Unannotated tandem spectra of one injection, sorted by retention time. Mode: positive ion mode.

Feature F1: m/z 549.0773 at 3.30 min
VERY STRONG [50-100%] | 547.1724 546.3084 546.2386 545.8062 545.2856 541.2781 530.2191 527.0347 525.4780 523.2816 513.6755 510.5277 508.9911 493.2752 457.8824 422.1744 415.2396 405.1438 399.1579 393.2165 359.0806 351.0078 340.1764 338.0509 332.1750 321.1732 279.0948 276.8951 267.1933 247.1874 237.1913 178.0199 174.0649 145.1053 131.0065 129.1138

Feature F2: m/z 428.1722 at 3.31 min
VERY STRONG [50-100%] | 426.6590 426.2239 425.7552 418.2295 408.1494 397.2518 391.0413 383.0821 376.2231 365.9003 352.0525 323.2306 320.9129 311.2336 295.0923 275.9356 243.0562 232.0947 232.0735 210.1162 191.0694 133.0690
STRONG [20-50%] | 421.9655 393.2323 366.2849 329.7098 283.7618 283.1888 131.0498
MEDIUM [5-20%] | 331.9611 283.8054

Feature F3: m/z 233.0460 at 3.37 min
VERY STRONG [50-100%] | 231.0832 216.1032 215.1185 212.9990 190.9648 186.1611 131.0133 118.0298 105.0374 91.0719
STRONG [20-50%] | 187.0636

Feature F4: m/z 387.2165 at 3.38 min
VERY STRONG [50-100%] | 205.1317
STRONG [20-50%] | 385.2160 371.1414 369.1620 352.0972 345.0641 325.1582 324.9788 297.0576 296.9548 259.0014 249.0430 240.8708 231.1134 211.0807 152.9831 89.0532
MEDIUM [5-20%] | 367.0545

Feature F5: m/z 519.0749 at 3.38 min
VERY STRONG [50-100%] | 517.2808 499.2597 486.0621 480.4845 467.1692 459.8474 459.7279 457.0268 410.8958 374.1338 366.7267 353.1136 338.9991 335.1302 308.1238 307.1884 293.1367 258.9982 240.1487 235.9088 209.1107 205.1243
STRONG [20-50%] | 393.4572 367.9128 364.9606 295.1503

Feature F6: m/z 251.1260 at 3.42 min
VERY STRONG [50-100%] | 251.1295 249.1522 235.1302 181.9953 171.1160 157.8903 128.0060
STRONG [20-50%] | 248.9614 197.1296 181.9201 121.0737

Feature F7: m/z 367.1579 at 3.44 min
VERY STRONG [50-100%] | 365.1309 362.8309 349.2910 309.1716 297.1536 293.1537 291.1628 279.0515 273.8305 255.0485 252.1300 251.1231 149.0582 135.9120
STRONG [20-50%] | 365.2533 364.7780 351.1270 313.1145 303.1039 299.0468 280.9428 274.8160 249.1403 249.0775 217.0843 181.0889 111.0873
MEDIUM [5-20%] | 365.1952

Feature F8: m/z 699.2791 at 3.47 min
VERY STRONG [50-100%] | 697.4271 697.3759 697.3594 697.3474 697.2958 697.2153 696.9017 688.8821 688.3807 682.7171 666.3904 665.1529 608.0886 592.7632 585.0799 569.1656 568.1312 541.2405 525.2905 507.2950 481.2609 458.0353 438.1955 415.2757 384.2000 379.1929 362.1677 353.1919 347.2409 342.2050 337.1110 307.1464 306.2403 291.9079 272.9881 90.9769

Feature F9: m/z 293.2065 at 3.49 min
VERY STRONG [50-100%] | 160.1369
STRONG [20-50%] | 273.2236 245.0774 228.0890 212.1372 211.1442 208.9926 202.0322 188.0145 123.0787 102.0957
MEDIUM [5-20%] | 256.1524 247.0808 165.1300 142.1267

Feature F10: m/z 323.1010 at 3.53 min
VERY STRONG [50-100%] | 321.2317 321.1658 285.2732 267.2582 234.9104 228.9283 223.1555 210.1450 201.1818 175.1455 166.9584 158.9346 143.1178 130.0674 113.0189
STRONG [20-50%] | 289.1368 261.2865 258.0542 223.0858 191.1215
MEDIUM [5-20%] | 119.0850

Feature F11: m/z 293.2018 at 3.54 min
VERY STRONG [50-100%] | 160.1343
STRONG [20-50%] | 291.2454 237.1482 196.1166 192.1132 161.1332 161.0615 160.1637 112.1174
MEDIUM [5-20%] | 291.1740 275.1625 273.2118 219.0767 216.1295 211.1356 192.9691 161.8783 102.0910

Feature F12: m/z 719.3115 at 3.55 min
VERY STRONG [50-100%] | 719.3007 717.5405 716.4162 534.8201 531.6265 424.9875 343.1077 287.9808
STRONG [20-50%] | 708.4384 699.1890 688.8614 685.1425 684.3666 677.6727 673.2507 657.0383 635.5233 634.9917 609.1738 547.2573 521.2166 493.0274 482.2657 433.9777 418.8806 400.9129 393.1808 373.1259 363.1266 341.1899 325.1043 304.8942 273.1263 195.0591 181.0536 179.1048

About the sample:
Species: Homo sapiens
Instrument: maXis
Method: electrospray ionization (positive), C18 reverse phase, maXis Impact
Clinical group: healthy
Extract: ethanol-water (1:1)
Material: skin swab
Data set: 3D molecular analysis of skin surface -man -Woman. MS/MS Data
